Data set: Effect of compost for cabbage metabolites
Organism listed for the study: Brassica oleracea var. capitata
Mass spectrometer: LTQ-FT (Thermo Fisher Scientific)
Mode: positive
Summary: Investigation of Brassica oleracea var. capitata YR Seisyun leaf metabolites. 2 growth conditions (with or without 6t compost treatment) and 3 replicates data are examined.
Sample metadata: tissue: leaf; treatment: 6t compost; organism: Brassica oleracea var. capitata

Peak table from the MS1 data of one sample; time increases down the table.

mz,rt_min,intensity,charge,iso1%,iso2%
829.390,2.66,9.6e3,-,-,-
405.447,2.69,2.1e4,-,-,-
405.209,2.69,2.1e4,-,-,-
811.440,2.69,1.7e4,-,-,-
307.989,2.69,1.5e4,-,-,-
541.281,2.69,1.4e4,-,-,-
1362.767,2.69,1.3e4,-,-,-
626.279,2.69,1.3e4,-,-,-
309.986,2.69,1.1e4,-,-,-
154.997,2.69,8.2e3,-,-,-
305.143,2.69,7.9e3,-,-,-
305.135,2.69,7.7e3,-,-,-
380.032,2.73,2.8e4,-,-,-
405.196,2.73,2.6e4,-,-,-
812.422,2.73,2.4e4,-,-,-
1114.554,2.73,2.4e4,-,-,-
1101.633,2.73,1.9e4,-,-,-
834.910,2.73,1.7e4,-,-,-
154.001,2.73,1.3e4,-,-,-
579.270,2.73,1.3e4,-,-,-
818.397,2.73,1.2e4,2,109,-
1120.731,2.73,1.1e4,-,-,-
405.451,2.73,1.0e4,-,-,-
1081.221,2.73,9.2e3,-,-,-
223.505,2.73,8.3e3,-,-,-
312.998,2.76,2.6e4,-,-,-
311.992,2.76,2.1e4,-,-,-
269.948,2.76,1.6e4,-,-,-
153.998,2.76,1.1e4,-,-,-
818.368,2.76,9.1e3,2,80,-
550.852,2.76,8.0e3,-,-,-
1217.470,2.76,7.9e3,-,-,-
819.417,2.78,2.7e4,-,-,-
810.340,2.78,2.1e4,1,49,-
608.274,2.78,1.1e4,-,-,-
811.458,2.78,9.9e3,-,-,-
154.998,2.78,9.3e3,-,-,-
154.999,2.78,8.7e3,-,-,-
562.345,2.78,8.5e3,-,-,-
812.919,2.78,8.4e3,-,-,-
